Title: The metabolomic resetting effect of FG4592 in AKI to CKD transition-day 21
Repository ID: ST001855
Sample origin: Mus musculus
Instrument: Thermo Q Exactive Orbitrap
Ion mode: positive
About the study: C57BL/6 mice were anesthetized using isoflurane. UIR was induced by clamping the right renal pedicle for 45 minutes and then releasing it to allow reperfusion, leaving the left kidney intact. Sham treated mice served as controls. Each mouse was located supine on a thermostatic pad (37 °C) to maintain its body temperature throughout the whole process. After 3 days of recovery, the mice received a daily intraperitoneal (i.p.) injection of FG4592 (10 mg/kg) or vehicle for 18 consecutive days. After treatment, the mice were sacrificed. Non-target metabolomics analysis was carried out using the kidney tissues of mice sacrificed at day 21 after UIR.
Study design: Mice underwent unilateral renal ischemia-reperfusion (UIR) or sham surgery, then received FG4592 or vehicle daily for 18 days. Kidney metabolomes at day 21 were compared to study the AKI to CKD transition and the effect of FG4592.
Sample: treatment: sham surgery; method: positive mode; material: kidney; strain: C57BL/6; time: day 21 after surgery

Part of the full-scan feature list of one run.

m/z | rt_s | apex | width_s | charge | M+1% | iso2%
137.0 | 779 | 1.6e6 | 35 | 1 | 10 | 12
114.1 | 779 | 1.0e6 | 8 | - | - | -
360.3 | 779 | 9.5e5 | 8 | - | - | -
402.3 | 779 | 8.5e5 | 12 | - | - | -
141.1 | 779 | 5.1e5 | 15 | - | - | -
168.0 | 779 | 4.6e5 | 33 | - | - | -
779.5 | 779 | 4.0e5 | 10 | - | - | -
146.1 | 779 | 3.6e5 | 27 | - | - | -
573.3 | 779 | 2.8e5 | 13 | - | - | -
179.1 | 779 | 2.2e5 | 16 | - | - | -
312.3 | 779 | 1.8e5 | 12 | - | - | -
181.0 | 781 | 2.8e6 | 23 | - | - | -
336.3 | 781 | 9.6e5 | 8 | - | - | -
784.6 | 781 | 7.6e5 | 24 | - | - | -
336.6 | 781 | 5.2e5 | 9 | - | - | -
146.1 | 781 | 4.5e5 | 33 | - | - | -
297.2 | 781 | 3.1e5 | 6 | - | - | -
98.1 | 781 | 3.0e5 | 12 | - | - | -
275.2 | 781 | 2.8e5 | 18 | - | - | -
555.3 | 781 | 2.6e5 | 21 | - | - | -
116.1 | 781 | 2.3e5 | 9 | - | - | -
387.2 | 782 | 3.6e6 | 4 | - | - | -
398.4 | 782 | 1.2e6 | 11 | - | - | -
104.1 | 782 | 9.7e5 | 24 | - | - | -
224.0 | 782 | 3.3e5 | 48 | - | - | -
525.4 | 782 | 3.3e5 | 19 | - | - | -
121.1 | 782 | 3.2e5 | 12 | - | - | -
206.1 | 782 | 2.7e5 | 21 | - | - | -
241.1 | 782 | 2.7e5 | 26 | - | - | -
137.1 | 782 | 2.0e5 | 25 | - | - | -
169.1 | 782 | 1.9e5 | 20 | - | - | -
120.1 | 784 | 9.2e5 | 11 | - | - | -
110.5 | 784 | 9.0e5 | 15 | - | - | -
570.3 | 784 | 7.4e5 | 13 | 1 | 37 | -
228.2 | 784 | 7.1e5 | 15 | - | - | -
468.3 | 784 | 5.8e5 | 16 | - | - | -
112.5 | 784 | 5.5e5 | 15 | - | - | -
573.5 | 784 | 3.7e5 | 29 | - | - | -
146.1 | 784 | 3.1e5 | 26 | - | - | -
265.1 | 784 | 2.9e5 | 7 | - | - | -
801.7 | 784 | 2.3e5 | 12 | - | - | -
282.3 | 785 | 3.5e6 | 8 | 1 | 12 | -
166.1 | 785 | 1.6e6 | 10 | - | - | -
301.3 | 785 | 1.4e6 | 6 | - | - | -
90.5 | 785 | 1.0e6 | 14 | - | - | -
262.3 | 785 | 7.9e5 | 6 | - | - | -
89.5 | 785 | 7.5e5 | 47 | - | - | -
199.2 | 785 | 7.3e5 | 68 | 1 | 16 | -
109.0 | 785 | 6.8e5 | 60 | - | - | -
131.1 | 785 | 6.7e5 | 10 | - | - | -
344.3 | 785 | 5.6e5 | 8 | - | - | -
313.3 | 785 | 5.6e5 | 38 | - | - | -
114.1 | 785 | 5.2e5 | 59 | - | - | -
205.0 | 785 | 3.5e5 | 35 | - | - | -
153.0 | 785 | 3.0e5 | 19 | - | - | -
99.0 | 785 | 2.2e5 | 74 | - | - | -
179.1 | 785 | 2.0e5 | 23 | - | - | -
156.1 | 787 | 2.9e6 | 34 | 1 | 7 | -
166.0 | 787 | 2.3e6 | 29 | 1 | 19 | 20
114.1 | 787 | 1.0e6 | 9 | - | - | -
198.1 | 787 | 9.2e5 | 13 | - | - | -
314.3 | 787 | 7.1e5 | 9 | - | - | -
277.2 | 787 | 6.4e5 | 6 | - | - | -
128.1 | 787 | 5.9e5 | 12 | - | - | -
107.1 | 787 | 3.9e5 | 31 | - | - | -
187.1 | 787 | 3.3e5 | 28 | - | - | -
119.1 | 787 | 2.8e5 | 23 | - | - | -
185.1 | 787 | 2.8e5 | 8 | - | - | -
237.2 | 787 | 2.8e5 | 33 | - | - | -
183.1 | 787 | 2.5e5 | 12 | - | - | -
161.1 | 787 | 2.3e5 | 10 | - | - | -
165.1 | 787 | 2.1e5 | 15 | - | - | -
172.1 | 787 | 2.1e5 | 46 | - | - | -
211.1 | 787 | 2.0e5 | 50 | - | - | -
313.2 | 788 | 3.3e6 | 7 | 1 | 16 | -
113.0 | 788 | 1.6e6 | 8 | - | - | -
331.3 | 788 | 5.9e5 | 27 | - | - | -
99.5 | 788 | 5.7e5 | 44 | - | - | -
91.5 | 788 | 4.8e5 | 36 | - | - | -
90.1 | 788 | 3.2e5 | 52 | - | - | -
376.3 | 788 | 2.7e5 | 4 | - | - | -
242.2 | 788 | 2.6e5 | 10 | - | - | -
100.5 | 788 | 2.4e5 | 54 | - | - | -
406.7 | 788 | 2.1e5 | 17 | - | - | -
152.1 | 788 | 1.8e5 | 9 | - | - | -
719.5 | 788 | 1.8e5 | 20 | - | - | -
156.1 | 790 | 2.6e6 | 7 | - | - | -
84.0 | 790 | 1.7e6 | 86 | - | - | -
398.4 | 790 | 1.4e6 | 9 | 1 | 15 | -
639.6 | 790 | 1.1e6 | 4 | 1 | 31 | -
120.1 | 790 | 8.4e5 | 42 | - | - | -
226.0 | 790 | 7.4e5 | 6 | - | - | -
123.1 | 790 | 6.1e5 | 6 | - | - | -
160.1 | 790 | 2.6e5 | 23 | - | - | -
509.4 | 790 | 2.3e5 | 36 | - | - | -
568.3 | 790 | 1.8e5 | 21 | - | - | -
546.3 | 791 | 3.0e6 | 14 | 1 | 24 | 6
166.0 | 791 | 2.3e6 | 4 | 1 | 17 | -
183.0 | 791 | 1.5e6 | 32 | - | - | -
111.5 | 791 | 9.5e5 | 47 | - | - | -
338.3 | 791 | 7.9e5 | 7 | - | - | -
201.1 | 791 | 5.5e5 | 12 | - | - | -
116.0 | 791 | 4.5e5 | 83 | - | - | -
298.3 | 791 | 2.3e5 | 11 | - | - | -
172.2 | 793 | 3.1e6 | 11 | - | - | -
226.1 | 793 | 2.8e6 | 9 | - | - | -
362.8 | 793 | 2.8e6 | 6 | - | - | -
101.1 | 793 | 1.9e6 | 9 | - | - | -
330.2 | 793 | 1.5e6 | 4 | - | - | -
723.6 | 793 | 9.2e5 | 6 | 1 | 44 | -
527.3 | 793 | 5.9e5 | 31 | - | - | -
141.1 | 793 | 5.9e5 | 14 | - | - | -
109.5 | 793 | 5.9e5 | 43 | - | - | -
121.0 | 793 | 4.5e5 | 90 | - | - | -
143.0 | 793 | 4.3e5 | 29 | - | - | -
237.0 | 793 | 3.9e5 | 39 | - | - | -
153.0 | 793 | 3.6e5 | 53 | - | - | -
593.3 | 793 | 2.8e5 | 18 | - | - | -
117.1 | 793 | 2.3e5 | 30 | - | - | -
185.0 | 794 | 2.1e6 | 67 | - | - | -
304.3 | 794 | 1.7e6 | 6 | - | - | -
183.0 | 794 | 1.5e6 | 36 | - | - | -
196.0 | 794 | 1.3e6 | 66 | 1 | 13 | -
113.0 | 794 | 1.1e6 | 80 | - | - | -
198.0 | 794 | 1.0e6 | 53 | - | - | -
110.5 | 794 | 7.9e5 | 6 | - | - | -
302.3 | 794 | 6.0e5 | 14 | - | - | -
193.0 | 794 | 5.6e5 | 52 | - | - | -
191.1 | 794 | 2.6e5 | 9 | - | - | -
99.1 | 794 | 1.9e5 | 22 | - | - | -
164.0 | 794 | 1.8e5 | 23 | - | - | -
166.0 | 796 | 2.5e6 | 39 | - | - | -
256.3 | 796 | 2.4e6 | 6 | - | - | -
415.2 | 796 | 1.6e6 | 6 | - | - | -
437.2 | 796 | 1.6e6 | 6 | - | - | -
120.0 | 796 | 1.2e6 | 82 | - | - | -
90.5 | 796 | 1.1e6 | 11 | - | - | -
108.0 | 796 | 5.7e5 | 56 | - | - | -
340.2 | 796 | 4.5e5 | 6 | - | - | -
146.1 | 796 | 4.2e5 | 18 | - | - | -
114.0 | 796 | 3.6e5 | 30 | - | - | -
209.1 | 796 | 2.3e5 | 6 | - | - | -
166.1 | 797 | 1.5e6 | 19 | - | - | -
150.0 | 797 | 1.1e6 | 6 | - | - | -
335.2 | 797 | 1.1e6 | 5 | 1 | 28 | -
187.0 | 797 | 8.6e5 | 59 | - | - | -
331.3 | 797 | 7.3e5 | 9 | - | - | -
140.1 | 797 | 6.5e5 | 11 | - | - | -
150.1 | 797 | 4.9e5 | 28 | - | - | -
177.1 | 797 | 4.4e5 | 6 | - | - | -
125.5 | 797 | 4.3e5 | 42 | - | - | -
228.2 | 797 | 4.3e5 | 35 | - | - | -
344.3 | 797 | 3.8e5 | 16 | - | - | -
200.0 | 797 | 3.7e5 | 89 | - | - | -
354.9 | 797 | 3.5e5 | 77 | - | - | -
265.1 | 797 | 3.1e5 | 8 | - | - | -
183.1 | 797 | 2.7e5 | 14 | - | - | -
122.1 | 797 | 2.3e5 | 32 | - | - | -
152.1 | 797 | 2.1e5 | 45 | - | - | -
358.3 | 799 | 2.3e6 | 11 | - | - | -
111.5 | 799 | 1.7e6 | 79 | - | - | -
183.0 | 799 | 1.6e6 | 21 | - | - | -
130.5 | 799 | 1.3e6 | 43 | - | - | -
286.3 | 799 | 1.2e6 | 8 | - | - | -
354.3 | 799 | 9.6e5 | 8 | 1 | 25 | -
314.3 | 799 | 6.3e5 | 6 | - | - | -
102.1 | 799 | 4.9e5 | 9 | - | - | -
91.5 | 799 | 4.8e5 | 16 | - | - | -
182.0 | 799 | 4.3e5 | 54 | - | - | -
392.3 | 799 | 3.9e5 | 6 | - | - | -
138.1 | 799 | 3.1e5 | 9 | - | - | -
219.2 | 799 | 2.6e5 | 24 | - | - | -
154.0 | 799 | 2.4e5 | 44 | - | - | -
132.1 | 800 | 2.4e6 | 19 | 1 | 14 | -
335.2 | 800 | 1.2e6 | 15 | - | - | -
104.1 | 800 | 1.1e6 | 39 | - | - | -
226.0 | 800 | 9.0e5 | 14 | - | - | -
345.2 | 800 | 2.7e5 | 12 | - | - | -
161.0 | 800 | 2.5e5 | 50 | - | - | -
116.1 | 802 | 2.2e6 | 25 | - | - | -
102.1 | 802 | 2.0e6 | 18 | - | - | -
784.6 | 802 | 1.7e6 | 21 | - | - | -
327.0 | 802 | 1.5e6 | 4 | - | - | -
90.5 | 802 | 1.2e6 | 9 | - | - | -
358.3 | 802 | 7.7e5 | 6 | - | - | -
112.5 | 802 | 5.9e5 | 19 | - | - | -
338.3 | 802 | 4.0e5 | 31 | - | - | -
337.3 | 802 | 2.8e5 | 11 | - | - | -
470.3 | 802 | 2.7e5 | 7 | - | - | -
179.1 | 802 | 2.3e5 | 46 | - | - | -
142.0 | 803 | 2.7e6 | 56 | 1 | 15 | -
472.3 | 803 | 2.1e6 | 4 | - | - | -
193.1 | 803 | 1.0e6 | 16 | - | - | -
128.1 | 803 | 8.0e5 | 62 | - | - | -
317.2 | 803 | 7.6e5 | 14 | - | - | -
145.0 | 803 | 5.3e5 | 50 | - | - | -
385.3 | 803 | 4.2e5 | 16 | - | - | -
158.1 | 803 | 4.0e5 | 69 | - | - | -
167.0 | 803 | 3.5e5 | 55 | - | - | -
318.3 | 803 | 3.1e5 | 28 | - | - | -
